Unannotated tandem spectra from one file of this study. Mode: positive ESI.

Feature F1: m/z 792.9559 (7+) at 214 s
386.205(428)  396.171(503)  426.213(784)  444.229(999)  471.255(599)  520.249(528)  543.293(470)  578.284(479)
608.306(843)  608.806(450)  632.333(416)  646.301(576)  700.359(644)  707.355(637)  731.377(453)  745.373(688)
756.375(568)  796.367(766)  797.385(653)  813.407(630)  814.404(564)  823.359(503)  858.462(819)  859.453(463)
882.435(469)  900.463(524)  1163.541(487)  1286.617(643)

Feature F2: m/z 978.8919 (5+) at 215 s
337.188(661)  342.154(672)  348.073(611)  444.210(689)  509.119(509)  535.227(581)  636.312(578)  639.304(546)
698.354(541)  747.346(846)  905.474(999)  980.470(904)  1067.240(768)  1111.540(679)  1447.651(724)

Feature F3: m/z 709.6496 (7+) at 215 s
341.144(352)  344.126(457)  402.285(429)  629.323(390)  629.832(548)  630.324(451)  656.348(346)  679.355(346)
692.859(346)  693.348(557)  693.858(353)  700.399(395)  700.896(604)  829.403(762)  829.916(643)  885.964(449)
893.456(814)  934.465(656)  942.987(582)  943.484(537)  950.492(500)  999.020(404)  999.529(398)  1007.041(999)
1007.549(610)  1008.029(364)  1258.645(366)  1385.679(421)

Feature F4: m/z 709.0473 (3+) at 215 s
147.077(258)  152.144(240)  155.081(575)  155.117(327)  158.093(233)  159.077(267)  171.114(275)  175.119(999)
183.077(220)  183.112(472)  185.093(414)  187.072(256)  200.140(856)  201.125(232)  202.083(370)  211.109(241)
213.088(934)  226.119(471)  226.156(348)  228.132(538)  240.135(296)  242.185(231)  260.089(315)  274.186(471)
284.124(405)  629.323(258)  643.313(223)  700.401(386)

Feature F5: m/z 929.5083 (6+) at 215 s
409.350(246)  444.230(254)  554.376(267)  929.517(999)  1004.534(319)  1323.612(318)  1488.404(335)  2471.948(300)

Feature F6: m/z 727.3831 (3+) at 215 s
155.081(175)  161.093(250)  167.082(107)  169.132(100)  183.149(120)  185.091(195)  187.107(159)  199.107(88)
200.140(188)  201.122(117)  212.103(309)  213.088(576)  226.155(418)  227.101(89)  228.137(88)  231.099(162)
253.131(999)  254.133(85)  270.109(200)  280.166(93)  284.124(113)  301.050(117)  312.153(75)  325.188(101)
331.110(521)  341.144(131)  584.302(122)  812.412(136)

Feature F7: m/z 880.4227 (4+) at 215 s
249.099(694)  254.150(759)  255.112(434)  260.143(774)  266.124(531)  267.109(447)  272.127(501)  273.118(668)
274.125(696)  283.139(531)  284.120(488)  285.130(717)  324.146(681)  342.151(641)  353.180(610)  358.173(531)
371.194(696)  373.190(555)  426.212(632)  444.228(999)  543.302(428)  608.312(559)  664.301(471)  745.379(487)
756.383(458)  858.459(470)  880.416(872)  1286.690(502)

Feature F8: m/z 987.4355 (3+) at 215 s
212.104(683)  213.085(391)  215.140(272)  217.108(320)  226.119(704)  226.156(393)  228.133(311)  235.118(619)
237.135(301)  238.091(289)  238.119(365)  243.910(245)  254.151(442)  301.033(999)  301.151(289)  359.179(307)
367.717(280)  387.062(292)  1104.492(318)  1314.663(416)  2013.051(323)

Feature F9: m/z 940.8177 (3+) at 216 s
195.088(401)  195.112(308)  197.129(700)  201.125(545)  212.102(711)  213.085(999)  214.117(319)  225.097(315)
226.119(586)  226.156(612)  227.101(346)  231.125(658)  235.118(833)  237.135(511)  240.135(411)  249.099(406)
254.150(435)  267.109(320)  270.110(338)  272.123(305)  283.140(386)  284.124(331)  285.134(310)  297.157(364)
312.153(352)  324.146(324)  342.154(316)  1325.682(291)

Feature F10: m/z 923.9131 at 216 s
426.194(960)  554.292(999)  665.320(889)  668.296(987)  673.313(820)  695.982(780)  746.360(751)  771.378(854)
784.775(832)  821.410(866)  842.033(694)  879.488(882)  895.466(949)

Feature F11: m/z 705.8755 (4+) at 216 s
199.107(100)  200.139(188)  201.124(260)  213.088(999)  215.103(141)  226.155(397)  227.104(104)  229.119(170)
242.189(104)  270.110(170)  283.175(155)  284.124(161)  301.039(112)  309.125(239)  312.152(191)  313.156(110)
381.139(109)  415.181(86)  426.200(175)  427.184(172)  459.329(88)  728.438(221)  812.412(94)  857.450(173)
858.480(90)  911.469(150)  970.559(93)  1084.590(90)

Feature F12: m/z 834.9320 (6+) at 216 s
358.173(920)  365.189(364)  372.184(388)  373.190(657)  426.214(679)  444.229(999)  471.255(430)  501.287(363)
520.247(549)  528.278(408)  543.298(571)  608.309(736)  608.823(480)  646.302(428)  700.364(457)  707.360(390)
731.374(406)  745.378(746)  755.897(423)  756.133(420)  756.378(573)  796.366(506)  813.416(477)  823.373(376)
858.461(595)  924.429(379)  1220.561(464)  1286.643(431)

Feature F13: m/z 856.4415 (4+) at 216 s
235.118(209)  240.135(346)  254.146(158)  270.109(999)  272.128(173)  279.177(181)  284.124(387)  284.160(170)
297.190(232)  301.033(616)  311.173(178)  341.185(266)  377.893(179)  410.169(268)  427.187(293)  438.162(204)
493.317(224)  511.322(267)  626.351(253)  711.371(185)  743.436(614)  769.863(200)  847.913(195)  1107.572(201)
1157.642(329)  1276.619(207)  2183.976(170)  2572.131(205)

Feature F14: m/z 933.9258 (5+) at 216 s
324.145(954)  325.188(421)  342.152(860)  358.172(616)  373.188(866)  396.171(524)  426.211(764)  444.227(999)
501.293(470)  543.305(572)  608.306(523)  694.327(512)  745.389(640)  746.382(467)  747.368(416)  756.132(609)
756.379(575)  756.643(617)  780.916(514)  796.371(476)  797.379(536)  813.407(435)  823.384(479)  858.464(543)
883.449(447)  924.427(498)  1163.541(414)  1289.645(437)

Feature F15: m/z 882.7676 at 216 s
426.212(896)  444.228(999)  471.255(579)  501.293(454)  520.249(571)  535.227(569)  543.293(570)  559.284(450)
578.284(455)  608.308(663)  614.359(414)  616.309(543)  646.301(466)  673.331(449)  700.359(462)  706.346(472)
745.383(794)  747.368(573)  749.368(414)  756.380(691)  756.889(419)  760.388(454)  785.412(589)  797.385(589)
813.407(556)  823.385(445)  846.431(417)  858.453(570)

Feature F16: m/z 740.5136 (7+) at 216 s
468.250(151)  470.312(101)  474.545(82)  485.266(478)  486.277(142)  541.354(112)  543.279(120)  743.370(88)
782.232(109)  783.431(252)  854.532(443)  855.518(280)  882.526(431)  883.534(158)  898.436(89)  950.586(108)
967.619(818)  968.615(354)  993.484(108)  995.609(999)  996.591(469)  1206.672(285)  1207.663(272)  1291.786(266)
1292.783(180)  1319.744(111)  1320.774(114)  3190.022(113)

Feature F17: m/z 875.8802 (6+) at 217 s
613.314(999)  775.906(865)  990.365(814)  1144.063(951)  1149.566(890)  1182.081(921)  1235.202(832)

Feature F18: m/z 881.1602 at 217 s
426.214(717)  444.229(999)  471.255(408)  520.247(346)  543.300(496)  554.306(303)  608.310(554)  608.826(456)
646.301(373)  673.330(320)  698.353(323)  707.358(432)  731.380(455)  731.623(301)  741.372(317)  745.379(648)
755.890(315)  756.137(454)  756.378(606)  756.639(416)  780.900(339)  781.155(356)  785.420(334)  796.388(356)
797.391(336)  813.410(418)  823.377(326)  858.466(658)

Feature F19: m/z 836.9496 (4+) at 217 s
231.125(853)  235.119(999)  237.136(578)  240.135(752)  249.099(387)  254.150(374)  257.139(290)  266.118(427)
267.109(365)  269.126(294)  272.127(350)  273.118(440)  274.124(455)  283.140(460)  284.121(589)  285.134(551)
301.044(298)  301.151(286)  324.146(480)  342.153(547)  373.190(331)  426.198(557)  444.230(348)  728.434(363)
857.455(347)  924.427(295)  926.482(371)  1286.618(310)

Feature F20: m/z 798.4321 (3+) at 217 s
167.082(98)  169.097(168)  169.134(131)  171.114(110)  173.128(113)  183.114(110)  183.149(132)  185.091(326)
186.125(98)  187.108(208)  200.140(154)  201.125(253)  212.104(127)  213.088(999)  226.119(124)  226.156(510)
227.104(98)  229.120(230)  232.128(104)  240.135(127)  270.110(111)  284.124(132)  301.039(207)  312.153(228)
427.187(112)  444.210(109)  798.426(100)  1267.657(103)

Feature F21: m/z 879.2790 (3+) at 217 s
181.096(282)  183.112(297)  183.148(840)  185.091(364)  186.125(500)  187.108(328)  195.091(282)  195.112(656)
197.129(566)  199.107(436)  201.088(292)  201.125(424)  211.142(304)  212.140(294)  213.089(421)  226.119(542)
226.155(938)  227.104(999)  231.125(400)  235.118(427)  240.135(579)  284.124(669)  285.129(320)  301.033(647)
353.182(396)  371.193(458)  640.329(283)  758.412(305)

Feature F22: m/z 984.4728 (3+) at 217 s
212.104(438)  213.089(436)  226.119(756)  226.156(536)  231.125(591)  235.118(796)  238.083(291)  240.135(364)
260.144(373)  301.022(999)  301.151(330)  345.556(281)  398.364(285)  452.268(347)  589.676(335)  892.139(366)
1332.653(333)  1367.693(312)

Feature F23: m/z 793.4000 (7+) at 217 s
426.216(668)  444.229(999)  471.255(415)  501.281(376)  520.249(420)  528.277(429)  543.301(587)  601.297(410)
608.306(727)  608.822(400)  673.331(407)  694.329(453)  700.360(542)  706.366(381)  707.355(419)  745.404(571)
755.884(403)  756.130(390)  756.397(569)  796.371(401)  797.385(377)  813.407(495)  855.437(383)  858.465(640)
924.427(464)  1107.533(418)  1220.514(429)  1286.667(410)

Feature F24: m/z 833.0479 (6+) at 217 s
342.161(433)  355.071(999)  373.190(373)  405.168(529)  430.256(350)  444.230(388)  481.955(658)  656.366(389)
732.865(387)  756.130(512)  758.793(448)  812.387(431)  978.495(438)  1696.755(615)

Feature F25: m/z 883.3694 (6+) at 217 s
366.140(654)  373.190(939)  396.171(729)  396.222(576)  426.212(999)  444.230(922)  471.255(750)  528.277(648)
543.293(666)  550.279(619)  608.307(746)  670.322(585)  735.385(810)  747.346(775)  756.375(904)  761.380(905)
781.410(765)  796.371(932)  797.385(650)  813.407(941)  823.359(838)  824.375(651)  858.453(823)  941.465(605)
993.450(585)  1107.533(657)  1112.575(748)  1287.609(687)

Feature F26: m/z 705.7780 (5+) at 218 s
242.185(587)  251.150(338)  260.198(287)  266.151(326)  270.110(569)  283.175(643)  284.124(414)  300.155(317)
301.022(450)  312.151(802)  324.146(390)  344.147(299)  381.139(415)  426.203(653)  427.183(999)  428.184(302)
441.200(522)  527.320(906)  698.373(431)  728.434(558)  812.412(343)  839.469(355)  852.437(423)  857.455(547)
911.470(484)  1084.590(307)  1139.589(273)  1395.756(347)

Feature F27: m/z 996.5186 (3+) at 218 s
209.141(212)  211.145(210)  212.140(217)  213.085(290)  217.108(253)  218.111(185)  225.097(223)  226.119(297)
227.104(291)  231.125(357)  235.118(304)  240.135(320)  249.099(193)  254.151(240)  255.110(185)  266.151(590)
267.109(242)  272.123(220)  274.124(198)  283.145(194)  285.129(201)  301.022(306)  301.061(215)  358.202(450)
444.230(228)  453.209(289)  623.332(999)  1325.164(197)

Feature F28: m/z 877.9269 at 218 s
412.214(339)  427.178(90)  441.200(258)  444.230(77)  466.190(121)  497.305(137)  498.223(176)  525.307(350)
526.301(125)  555.274(106)  556.286(76)  583.273(178)  584.272(105)  597.281(85)  640.328(347)  641.339(118)
642.351(82)  658.338(78)  698.294(78)  711.391(97)  739.405(114)  748.906(111)  753.414(85)  757.406(999)
758.412(379)  797.386(140)  826.411(93)  870.486(167)

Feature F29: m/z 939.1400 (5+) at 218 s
325.150(214)  325.188(738)  342.154(381)  358.172(245)  396.171(334)  426.213(381)  444.230(402)  485.264(999)
543.293(314)  608.323(348)  693.329(276)  706.850(259)  707.355(219)  731.377(222)  756.376(240)  797.410(237)
855.437(248)  857.455(237)  868.422(270)  977.510(273)  1080.575(274)  1172.541(311)  1202.095(322)  1287.609(280)
1446.056(256)  1460.269(272)  1505.690(262)  2801.830(255)

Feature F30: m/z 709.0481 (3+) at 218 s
155.081(420)  155.118(174)  159.077(212)  169.097(142)  171.111(155)  175.119(485)  183.112(308)  183.149(238)
185.091(385)  187.072(282)  187.108(263)  195.112(243)  200.140(443)  201.122(259)  202.081(236)  211.109(144)
213.089(999)  226.119(362)  226.155(381)  227.104(148)  228.133(282)  240.136(275)  242.185(157)  270.110(160)
284.123(341)  312.153(142)  629.323(187)  742.435(150)

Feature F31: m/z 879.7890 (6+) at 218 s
373.188(580)  426.214(796)  444.228(999)  471.256(341)  501.290(331)  520.246(398)  528.281(328)  543.302(553)
608.323(728)  608.821(461)  646.300(404)  694.329(345)  731.377(461)  731.625(403)  731.867(324)  745.377(718)
747.363(352)  755.891(516)  756.130(554)  756.378(657)  796.360(381)  813.406(357)  823.375(347)  858.459(627)
859.471(331)  924.422(352)  1107.528(328)  1220.526(428)

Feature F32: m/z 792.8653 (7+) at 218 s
426.212(791)  444.227(999)  471.255(483)  473.238(354)  501.293(399)  520.249(393)  543.293(471)  601.297(412)
608.312(708)  608.822(343)  646.301(352)  673.331(405)  700.362(510)  707.355(340)  745.376(511)  747.368(409)
755.884(375)  756.130(395)  756.403(461)  796.371(446)  797.385(432)  813.407(502)  814.404(338)  858.460(667)
924.427(434)  941.465(400)  1220.518(475)  1286.617(505)

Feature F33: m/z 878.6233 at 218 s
441.200(644)  442.207(486)  444.230(999)  543.293(839)  614.392(508)  686.327(597)  707.355(548)  708.345(510)
723.625(575)  757.404(776)  758.412(946)  767.369(592)

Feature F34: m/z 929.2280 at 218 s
412.219(475)  441.200(449)  452.216(227)  484.200(286)  498.223(285)  525.305(276)  556.258(224)  583.273(303)
618.334(268)  640.329(999)  641.339(679)  739.405(926)  740.399(958)  741.394(376)  833.057(242)  840.436(384)
858.454(526)  859.453(530)  911.470(293)

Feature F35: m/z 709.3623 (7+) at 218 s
412.228(420)  426.203(726)  515.367(492)  629.323(439)  630.324(464)  693.348(555)  742.436(617)  743.436(434)
828.916(874)  829.403(696)  829.916(402)  871.479(904)  872.474(453)  885.454(529)  885.964(446)  893.456(550)
911.470(950)  933.454(523)  934.465(665)  942.489(463)  942.987(631)  949.517(459)  998.512(413)  1006.520(999)
1007.034(650)  1007.514(539)  1285.627(510)  1384.683(430)

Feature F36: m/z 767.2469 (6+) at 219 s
323.177(585)  356.367(540)  412.228(564)  426.194(999)  441.200(575)  576.349(836)  607.326(632)  698.889(736)
707.900(671)  708.386(710)  711.391(612)  739.405(771)  1285.776(639)

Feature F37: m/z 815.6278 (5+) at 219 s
282.145(238)  284.124(999)  284.160(259)  285.134(322)  301.027(639)  312.159(402)  343.196(269)  344.147(374)
397.096(314)  426.194(561)  459.329(319)  498.223(296)  511.284(268)  556.272(295)  640.329(304)  683.326(293)
728.413(451)  729.427(291)  735.342(288)  855.438(248)  857.482(525)  942.489(285)  1011.509(301)  1128.561(319)
1204.650(315)  1395.756(352)

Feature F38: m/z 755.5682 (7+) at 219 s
373.190(635)  401.179(367)  426.213(796)  444.232(999)  471.255(368)  501.293(346)  520.249(370)  543.293(597)
556.272(423)  608.323(486)  632.316(378)  646.319(374)  696.337(341)  700.359(403)  745.398(523)  753.414(386)
763.346(334)  796.395(344)  797.410(342)  858.454(627)  924.427(339)  937.477(400)  942.458(333)  1107.533(504)
1148.521(339)  1220.514(347)  1268.626(372)  1287.609(346)

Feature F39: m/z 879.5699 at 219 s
426.212(634)  444.229(999)  455.225(312)  471.255(350)  501.281(319)  520.249(390)  528.277(290)  533.252(303)
543.299(576)  550.293(300)  583.288(291)  608.310(746)  646.310(412)  665.319(299)  673.331(355)  694.329(290)
706.850(298)  707.112(388)  707.355(332)  727.359(307)  731.377(302)  745.402(633)  755.893(525)  756.130(549)
756.378(421)  796.371(392)  813.407(327)  858.464(617)

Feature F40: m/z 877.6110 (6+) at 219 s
383.192(180)  395.157(176)  412.219(274)  441.200(216)  466.201(132)  497.305(203)  498.223(179)  525.305(362)
555.274(146)  583.273(121)  640.329(390)  727.359(116)  739.405(201)  741.373(105)  757.408(999)  758.412(294)
779.375(112)  817.381(123)  870.486(180)  957.514(334)  958.532(117)  1056.578(191)  1171.601(493)  1172.627(264)
1173.619(119)  1270.666(154)  1582.115(125)  2537.064(113)

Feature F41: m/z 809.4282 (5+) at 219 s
284.124(999)  301.022(219)  302.135(156)  303.135(277)  312.153(262)  326.172(180)  344.147(161)  355.200(161)
371.193(188)  381.139(169)  412.219(283)  426.198(329)  441.200(196)  640.329(182)  671.404(228)  728.435(570)
729.427(154)  739.405(184)  826.437(169)  839.443(200)  857.458(435)  858.481(205)  911.470(164)  970.559(237)
1032.552(178)  1084.590(268)  1174.094(250)  1174.612(223)

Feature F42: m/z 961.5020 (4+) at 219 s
270.110(316)  284.124(271)  299.175(374)  301.027(957)  536.973(280)  732.376(263)  779.375(266)  961.502(999)
1426.713(329)  1433.273(332)  1580.900(338)

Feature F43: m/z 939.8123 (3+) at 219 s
195.088(552)  195.112(343)  197.128(999)  201.122(523)  207.126(464)  209.141(387)  212.104(399)  213.089(369)
218.115(402)  225.097(415)  226.119(629)  226.156(424)  227.104(535)  231.125(659)  235.117(943)  237.135(607)
240.135(553)  249.099(547)  254.150(529)  260.144(360)  266.123(335)  272.123(320)  273.123(361)  285.134(395)
324.146(425)  325.188(389)  342.154(441)  485.277(385)

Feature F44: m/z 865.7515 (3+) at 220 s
183.149(374)  185.091(327)  186.087(646)  186.125(888)  195.088(411)  195.112(407)  197.129(689)  199.107(450)
201.122(522)  205.096(294)  213.089(574)  225.097(309)  226.119(579)  226.156(562)  227.104(576)  231.125(469)
235.118(999)  237.135(626)  240.135(623)  249.099(332)  254.150(560)  273.123(400)  284.124(302)  285.129(361)
301.050(487)  324.146(414)  342.154(307)  813.407(297)

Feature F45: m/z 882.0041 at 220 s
426.213(592)  444.229(999)  471.255(352)  501.297(354)  520.252(540)  543.300(554)  550.293(325)  608.312(431)
608.822(402)  646.298(407)  700.358(329)  707.360(394)  741.372(323)  745.380(615)  746.382(331)  747.374(357)
755.884(350)  756.378(694)  756.643(321)  756.889(342)  781.159(373)  796.368(389)  797.381(369)  813.407(320)
823.377(374)  840.435(323)  858.465(433)  859.453(352)

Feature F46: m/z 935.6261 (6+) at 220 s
397.172(437)  426.213(643)  444.230(999)  501.293(388)  533.252(393)  543.293(391)  583.909(451)  601.297(398)
608.307(678)  611.297(484)  646.302(569)  755.885(493)  756.398(567)  785.412(421)  796.371(486)  805.398(477)
864.425(419)  875.442(406)  923.462(433)  968.485(380)  1075.522(377)  1129.538(574)  1137.568(440)  1163.073(433)
1247.597(406)  1350.695(427)  1388.674(467)  1545.734(464)

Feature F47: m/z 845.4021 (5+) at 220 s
301.050(899)  565.281(350)  721.561(332)  740.420(690)  756.353(336)  969.035(953)  969.521(999)  970.073(352)
970.494(403)  1179.685(879)  1180.686(482)  1234.410(433)  1250.725(508)  1251.675(350)  2328.016(333)  4033.763(364)

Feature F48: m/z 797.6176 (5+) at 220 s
284.124(818)  284.160(355)  301.016(445)  301.055(412)  312.159(999)  326.172(276)  344.147(295)  374.276(284)
398.202(381)  426.203(834)  427.197(287)  441.200(366)  497.293(254)  640.329(341)  654.348(310)  742.457(286)
799.468(858)  800.464(435)  825.443(257)  898.523(291)  925.484(341)  1026.524(380)  1153.593(310)  1181.601(282)
1267.657(276)  1601.820(255)  1977.273(268)  3617.214(298)

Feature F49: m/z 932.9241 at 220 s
426.213(781)  444.229(999)  501.293(333)  520.247(351)  533.267(350)  543.302(460)  608.309(549)  608.821(390)
646.301(310)  673.334(407)  700.358(337)  707.359(403)  731.371(553)  745.378(539)  746.386(353)  755.887(525)
756.131(673)  756.397(639)  756.639(371)  756.889(435)  780.895(322)  781.160(374)  796.375(346)  796.902(329)
813.407(321)  823.384(313)  858.467(498)  859.453(328)

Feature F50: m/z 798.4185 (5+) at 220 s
283.175(296)  284.124(999)  284.160(478)  301.027(649)  312.155(948)  326.172(309)  327.129(390)  341.185(335)
398.202(388)  426.203(845)  427.187(419)  443.217(287)  497.269(328)  640.329(341)  684.343(298)  725.384(321)
739.383(362)  767.415(331)  800.464(663)  812.412(299)  824.451(375)  925.514(432)  956.497(342)  1026.524(553)
1027.513(323)  1181.601(469)  1267.657(428)  1268.626(341)

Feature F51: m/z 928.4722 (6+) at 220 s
383.192(242)  395.157(458)  412.219(289)  441.200(553)  498.223(232)  525.292(321)  583.273(236)  640.329(999)
641.321(230)  694.369(243)  739.387(950)  740.399(555)  741.394(225)  797.386(298)  834.426(306)  858.454(821)
859.453(288)  868.449(228)  911.500(314)  928.484(630)  1003.885(236)  1058.572(343)  1099.622(248)  1209.602(293)
1272.662(440)  1273.637(293)  1419.739(241)  3002.938(259)

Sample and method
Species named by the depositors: Rattus norvegicus
Instrument: Thermo Q Exactive HF-X Orbitrap
This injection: method: positive ion mode, reversed phase HSS T3; chromatography: Reversed phase; ACQUITY UPLC HSS T3 (100 x 2.1mm,1.8um); material: Rat H9C2 cell line
Data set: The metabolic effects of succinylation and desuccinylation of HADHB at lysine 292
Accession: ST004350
